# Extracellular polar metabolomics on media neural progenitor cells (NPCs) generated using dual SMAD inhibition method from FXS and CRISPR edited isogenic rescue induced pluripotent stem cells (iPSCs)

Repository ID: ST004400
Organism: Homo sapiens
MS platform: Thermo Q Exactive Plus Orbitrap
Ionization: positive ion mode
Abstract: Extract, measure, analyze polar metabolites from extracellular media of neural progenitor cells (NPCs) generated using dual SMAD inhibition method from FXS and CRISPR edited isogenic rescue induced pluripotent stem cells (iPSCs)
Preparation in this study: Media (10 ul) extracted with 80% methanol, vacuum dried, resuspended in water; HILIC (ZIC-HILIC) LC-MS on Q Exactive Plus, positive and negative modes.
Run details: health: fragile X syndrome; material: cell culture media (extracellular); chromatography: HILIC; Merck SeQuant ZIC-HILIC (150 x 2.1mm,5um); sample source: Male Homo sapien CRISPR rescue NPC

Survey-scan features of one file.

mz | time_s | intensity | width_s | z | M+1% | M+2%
520.332 | 30 | 3.8e4 | 13 | - | - | -
128.143 | 30 | 3.7e4 | 12 | - | - | -
208.022 | 32 | 1.0e5 | 20 | - | - | -
161.128 | 32 | 5.3e4 | 48 | - | - | -
112.112 | 32 | 4.9e4 | 25 | - | - | -
156.065 | 33 | 5.4e4 | 12 | - | - | -
124.052 | 33 | 5.2e4 | 30 | - | - | -
189.066 | 33 | 5.1e4 | 17 | - | - | -
245.113 | 33 | 4.3e4 | 16 | - | - | -
184.144 | 33 | 4.1e4 | 10 | - | - | -
154.050 | 35 | 5.4e4 | 14 | - | - | -
239.211 | 35 | 4.4e4 | 14 | - | - | -
225.087 | 35 | 4.3e4 | 38 | - | - | -
89.060 | 35 | 3.8e4 | 14 | - | - | -
163.050 | 38 | 6.1e4 | 26 | - | - | -
409.271 | 38 | 4.0e4 | 14 | - | - | -
75.056 | 39 | 6.2e4 | 27 | - | - | -
235.080 | 39 | 4.7e4 | 14 | - | - | -
339.373 | 39 | 4.5e4 | 13 | - | - | -
218.092 | 39 | 4.5e4 | 19 | - | - | -
164.056 | 41 | 6.2e4 | 26 | - | - | -
205.108 | 41 | 5.7e4 | 13 | - | - | -
174.102 | 41 | 5.6e4 | 26 | - | - | -
174.112 | 41 | 5.6e4 | 36 | - | - | -
182.165 | 41 | 4.6e4 | 40 | - | - | -
85.040 | 41 | 4.2e4 | 12 | - | - | -
187.086 | 41 | 4.0e4 | 10 | - | - | -
140.070 | 42 | 1.4e5 | 14 | - | - | -
453.209 | 42 | 6.6e4 | 94 | - | - | -
432.280 | 42 | 6.3e4 | 40 | - | - | -
83.050 | 42 | 5.4e4 | 55 | - | - | -
223.165 | 42 | 5.2e4 | 17 | - | - | -
207.113 | 42 | 5.2e4 | 20 | - | - | -
118.092 | 42 | 4.5e4 | 22 | - | - | -
233.078 | 42 | 4.4e4 | 13 | - | - | -
97.029 | 43 | 5.7e4 | 14 | - | - | -
238.118 | 43 | 5.6e4 | 40 | - | - | -
164.070 | 43 | 5.2e4 | 72 | - | - | -
119.035 | 43 | 4.5e4 | 17 | - | - | -
321.131 | 45 | 6.3e4 | 91 | - | - | -
97.040 | 45 | 5.6e4 | 27 | - | - | -
217.097 | 45 | 5.4e4 | 13 | - | - | -
476.306 | 45 | 4.8e4 | 23 | - | - | -
236.164 | 45 | 3.6e4 | 10 | - | - | -
130.154 | 46 | 9.3e4 | 27 | - | - | -
444.123 | 46 | 5.4e4 | 23 | - | - | -
204.065 | 46 | 5.2e4 | 25 | - | - | -
381.079 | 48 | 1.3e5 | 12 | - | - | -
151.097 | 48 | 1.2e5 | 42 | - | - | -
139.988 | 48 | 5.1e4 | 25 | - | - | -
237.123 | 48 | 4.5e4 | 23 | - | - | -
241.101 | 48 | 4.5e4 | 10 | - | - | -
180.065 | 48 | 4.4e4 | 16 | - | - | -
136.067 | 49 | 8.0e4 | 7 | - | - | -
122.086 | 49 | 4.7e4 | 17 | - | - | -
193.108 | 51 | 6.4e4 | 105 | - | - | -
120.081 | 51 | 5.7e4 | 33 | - | - | -
259.190 | 51 | 4.9e4 | 10 | - | - | -
101.060 | 51 | 4.5e4 | 22 | - | - | -
190.134 | 52 | 4.0e4 | 13 | - | - | -
131.156 | 53 | 7.9e4 | 27 | - | - | -
136.067 | 53 | 6.6e4 | 7 | - | - | -
123.067 | 53 | 5.6e4 | 20 | - | - | -
223.165 | 53 | 5.2e4 | 13 | - | - | -
239.248 | 53 | 5.0e4 | 12 | - | - | -
100.051 | 53 | 4.4e4 | 61 | - | - | -
143.034 | 53 | 3.7e4 | 14 | - | - | -
140.070 | 55 | 1.2e5 | 7 | - | - | -
170.092 | 55 | 5.3e4 | 66 | - | - | -
91.055 | 56 | 2.6e5 | 35 | - | - | -
388.253 | 56 | 7.0e4 | 61 | - | - | -
230.102 | 56 | 6.9e4 | 53 | - | - | -
234.185 | 56 | 5.9e4 | 39 | - | - | -
221.017 | 56 | 4.1e4 | 9 | - | - | -
236.164 | 56 | 3.7e4 | 10 | - | - | -
673.340 | 58 | 4.9e4 | 10 | - | - | -
222.149 | 58 | 4.3e4 | 23 | - | - | -
140.070 | 59 | 1.3e5 | 9 | - | - | -
365.157 | 59 | 7.2e4 | 104 | - | - | -
168.076 | 59 | 6.1e4 | 65 | - | - | -
181.108 | 59 | 5.6e4 | 12 | - | - | -
176.082 | 59 | 5.0e4 | 23 | - | - | -
234.038 | 59 | 4.9e4 | 32 | - | - | -
192.175 | 61 | 1.3e5 | 53 | - | - | -
277.104 | 61 | 5.7e4 | 56 | - | - | -
424.363 | 61 | 5.1e4 | 13 | - | - | -
174.102 | 61 | 4.9e4 | 16 | - | - | -
118.092 | 61 | 3.8e4 | 7 | - | - | -
236.103 | 62 | 3.7e4 | 13 | - | - | -
178.129 | 64 | 6.5e4 | 50 | - | - | -
192.065 | 64 | 5.1e4 | 17 | - | - | -
206.081 | 64 | 4.4e4 | 20 | - | - | -
140.034 | 66 | 4.9e4 | 14 | - | - | -
151.098 | 68 | 1.1e5 | 14 | - | - | -
171.138 | 68 | 6.4e4 | 49 | - | - | -
209.013 | 68 | 5.5e4 | 79 | - | - | -
208.133 | 68 | 4.6e4 | 20 | - | - | -
259.190 | 68 | 4.6e4 | 10 | - | - | -
147.076 | 68 | 4.3e4 | 12 | - | - | -
140.070 | 69 | 1.0e5 | 9 | - | - | -
